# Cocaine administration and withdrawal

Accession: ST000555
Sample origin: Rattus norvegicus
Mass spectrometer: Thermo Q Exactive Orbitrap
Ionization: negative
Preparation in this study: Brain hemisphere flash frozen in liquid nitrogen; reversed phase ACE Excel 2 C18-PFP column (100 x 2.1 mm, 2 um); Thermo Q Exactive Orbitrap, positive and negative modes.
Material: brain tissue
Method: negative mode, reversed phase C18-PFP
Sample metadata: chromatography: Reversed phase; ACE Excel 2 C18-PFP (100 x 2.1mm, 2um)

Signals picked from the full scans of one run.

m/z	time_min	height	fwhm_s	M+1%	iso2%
293.3	5.34	4.5e4	2	-	-
760.5	5.34	4.5e4	2	-	-
619.4	5.35	1.6e6	2	37	7
286.2	5.35	7.6e4	2	-	-
584.8	5.35	7.0e4	2	-	-
894.8	5.35	5.6e4	3	-	-
657.2	5.35	4.1e4	2	-	-
241.2	5.35	3.3e6	3	14	2
495.1	5.35	3.9e5	2	28	10
520.3	5.35	1.0e5	2	31	-
857.5	5.35	8.5e4	7	-	-
699.5	5.35	6.1e4	2	49	-
359.4	5.35	5.5e4	2	33	29
598.5	5.35	5.4e4	2	-	-
595.3	5.36	1.8e6	2	34	-
617.2	5.36	4.0e4	1	-	-
887.3	5.37	1.4e5	2	-	-
235.3	5.37	5.3e4	2	-	-
327.2	5.37	3.4e6	2	21	-
630.6	5.37	2.0e5	2	57	-
532.8	5.37	8.5e4	2	-	-
654.9	5.37	5.3e4	1	-	-
303.2	5.38	3.0e7	2	20	3
606.7	5.38	1.7e6	2	21	-
481.3	5.38	1.1e6	2	28	10
348.8	5.38	2.1e5	2	15	-
556.7	5.38	8.6e4	2	-	-
716.6	5.38	8.0e4	4	-	-
517.5	5.38	4.7e4	3	-	-
613.3	5.38	4.6e4	2	-	-
279.2	5.39	4.9e7	2	18	2
559.0	5.39	3.1e6	2	36	8
582.3	5.39	1.4e6	2	26	-
584.0	5.39	6.6e5	1	20	5
324.9	5.39	5.5e5	2	-	-
605.4	5.39	1.2e5	2	-	-
635.0	5.39	1.2e5	2	47	-
608.3	5.39	1.2e5	2	-	-
856.1	5.39	6.9e4	3	-	-
785.2	5.39	6.6e4	3	-	-
387.1	5.39	6.6e4	2	-	-
902.2	5.39	6.1e4	3	-	-
847.8	5.39	4.6e4	3	-	-
452.5	5.39	4.3e4	3	-	-
582.6	5.39	4.0e5	2	-	-
339.3	5.39	2.6e5	2	26	-
648.7	5.39	7.2e4	3	-	-
638.4	5.39	6.1e4	2	-	-
858.6	5.39	4.7e4	4	-	-
547.1	5.40	2.9e5	2	24	-
621.3	5.40	1.4e5	2	25	-
291.3	5.40	1.3e5	2	17	-
571.3	5.40	9.8e4	2	21	-
992.8	5.40	4.0e4	2	-	-
267.3	5.41	5.4e6	1	19	2
608.8	5.41	1.9e5	1	-	-
313.0	5.41	1.2e5	1	-	-
546.5	5.41	7.3e4	2	-	-
329.3	5.41	1.5e7	1	24	-
659.4	5.41	1.9e5	1	51	16
660.8	5.41	1.5e5	3	-	-
887.1	5.41	1.3e5	3	-	-
855.5	5.41	5.0e4	2	69	-
413.0	5.41	4.4e4	3	-	-
221.2	5.42	1.3e5	2	-	-
374.5	5.42	5.6e4	3	-	-
285.4	5.42	5.2e4	2	-	-
699.5	5.42	4.3e4	6	-	-
381.4	5.42	4.3e4	2	-	-
317.3	5.42	4.2e4	2	-	-
286.5	5.42	1.2e5	2	-	-
584.4	5.42	8.7e4	2	-	-
544.3	5.42	4.7e4	2	-	-
305.3	5.43	9.4e6	2	19	3
561.0	5.43	8.1e5	2	-	-
522.3	5.43	6.9e5	2	39	7
300.3	5.43	1.9e5	2	-	-
287.8	5.43	1.3e5	2	-	-
903.5	5.43	9.7e4	2	16	-
889.2	5.43	8.9e4	7	-	-
847.3	5.43	8.6e4	2	-	-
610.9	5.43	8.2e4	4	-	-
890.9	5.43	7.5e4	3	-	-
849.3	5.43	7.0e4	4	-	-
359.5	5.43	6.4e4	2	-	-
781.5	5.43	6.0e4	2	-	-
423.4	5.43	5.2e4	2	-	-
636.5	5.43	4.2e4	3	-	-
255.3	5.44	8.5e7	2	15	2
510.9	5.44	1.1e7	2	26	-
301.0	5.44	8.2e5	2	16	-
597.4	5.44	2.4e5	2	55	13
513.9	5.44	1.6e5	1	-	-
876.3	5.44	1.2e5	5	49	-
606.8	5.44	9.7e4	2	-	-
587.2	5.44	8.2e4	3	-	-
878.4	5.44	8.1e4	3	-	-
367.5	5.44	5.0e4	4	-	-
702.4	5.44	4.0e4	2	-	-
601.0	5.44	1.1e5	2	-	-
352.5	5.44	8.7e4	3	-	-
902.5	5.44	5.0e4	4	-	-
473.4	5.45	2.3e6	2	26	6
351.3	5.45	1.8e5	3	-	-
293.3	5.45	1.5e5	3	30	20
896.1	5.45	5.0e4	4	-	-
353.3	5.45	4.1e4	2	-	-
536.5	5.46	7.6e5	3	-	-
537.0	5.46	5.2e5	2	-	-
538.0	5.46	3.7e5	2	15	-
446.5	5.46	7.5e4	2	-	-
267.3	5.46	2.5e5	2	-	-
627.0	5.46	1.1e5	1	-	-
632.9	5.46	8.0e4	2	-	-
928.5	5.46	7.1e4	2	-	-
727.5	5.46	7.1e4	2	-	-
548.9	5.46	6.9e4	3	-	-
929.5	5.46	6.8e4	2	-	-
717.6	5.46	6.1e4	4	54	-
980.9	5.46	5.0e4	3	-	-
685.2	5.46	4.3e4	2	-	-
281.3	5.47	1.0e8	2	17	2
562.9	5.47	2.0e7	2	28	5
326.9	5.47	1.2e6	2	22	-
498.4	5.47	1.4e5	2	47	-
698.4	5.47	1.1e5	3	-	-
365.2	5.47	1.1e5	1	-	-
849.9	5.47	5.7e4	2	-	-
459.5	5.47	5.3e4	3	-	-
349.3	5.47	4.0e4	2	-	-
641.3	5.48	1.2e5	2	-	-
859.5	5.48	6.4e4	3	-	-
379.0	5.48	6.4e4	2	-	-
645.5	5.48	5.6e4	4	-	-
917.1	5.48	4.2e4	3	52	-
613.0	5.48	2.1e5	3	39	-
640.4	5.48	1.6e5	4	-	-
551.0	5.48	1.6e5	2	-	-
550.4	5.48	1.3e5	2	-	-
847.7	5.48	4.1e4	2	83	-
331.3	5.49	3.4e6	2	27	5
878.2	5.49	4.8e4	7	43	-
874.3	5.50	2.2e5	9	-	-
248.2	5.50	2.1e5	2	11	-
302.5	5.50	8.7e4	2	-	-
956.5	5.50	4.1e4	4	-	-
319.5	5.51	7.9e4	3	-	-
269.3	5.52	4.3e6	3	18	2
205.2	5.52	1.0e6	2	15	2
450.3	5.52	2.3e5	2	26	3
831.6	5.52	8.7e4	6	62	-
315.0	5.52	6.3e4	4	-	-
319.4	5.52	5.2e4	2	-	-
307.3	5.52	8.7e5	2	23	4
873.3	5.52	3.1e5	16	-	-
889.2	5.52	9.5e4	8	-	-
833.6	5.53	7.6e4	5	-	-
476.3	5.53	6.1e4	2	-	-
357.3	5.54	8.8e4	2	33	-
872.6	5.54	7.0e4	5	-	-
877.3	5.54	7.7e4	7	-	-
895.1	5.54	6.0e4	5	-	-
897.1	5.54	4.4e4	4	71	-
887.2	5.55	1.7e5	7	71	-
295.3	5.56	7.3e5	3	21	5
886.3	5.56	5.0e4	6	-	-
500.3	5.56	2.0e5	2	39	-
517.4	5.57	6.3e4	3	-	-
636.8	5.58	4.0e5	3	-	-
476.3	5.58	3.9e5	2	33	4
890.2	5.58	7.4e4	6	-	-
761.6	5.58	4.7e4	2	-	-
318.5	5.58	2.5e7	2	18	2
317.6	5.58	5.2e6	2	-	-
316.7	5.58	8.4e5	2	-	-
637.6	5.58	8.2e5	1	36	9
364.2	5.58	4.0e5	2	23	6
635.7	5.58	2.2e5	2	-	-
363.3	5.58	1.1e5	2	-	-
634.9	5.58	7.8e4	2	-	-
351.2	5.58	5.7e4	2	-	-
651.4	5.58	4.5e4	3	-	-
660.7	5.58	4.1e4	2	-	-
602.2	5.60	3.4e5	2	25	7
601.2	5.60	9.4e4	2	-	-
615.9	5.60	1.1e5	2	35	-
629.3	5.60	7.0e4	3	58	-
905.6	5.60	5.5e4	2	51	-
334.4	5.60	4.2e4	2	-	-
283.3	5.61	3.9e7	2	19	2
566.9	5.61	3.3e6	1	32	6
328.9	5.61	5.3e5	2	21	-
381.1	5.61	7.7e4	2	14	17
615.0	5.61	7.5e4	1	-	-
395.7	5.61	5.4e4	2	-	-
687.9	5.61	4.1e4	7	-	-
509.6	5.62	5.0e4	5	41	-
930.5	5.62	4.6e4	4	-	-
628.9	5.62	4.5e4	3	36	-
392.5	5.62	4.1e4	2	-	-
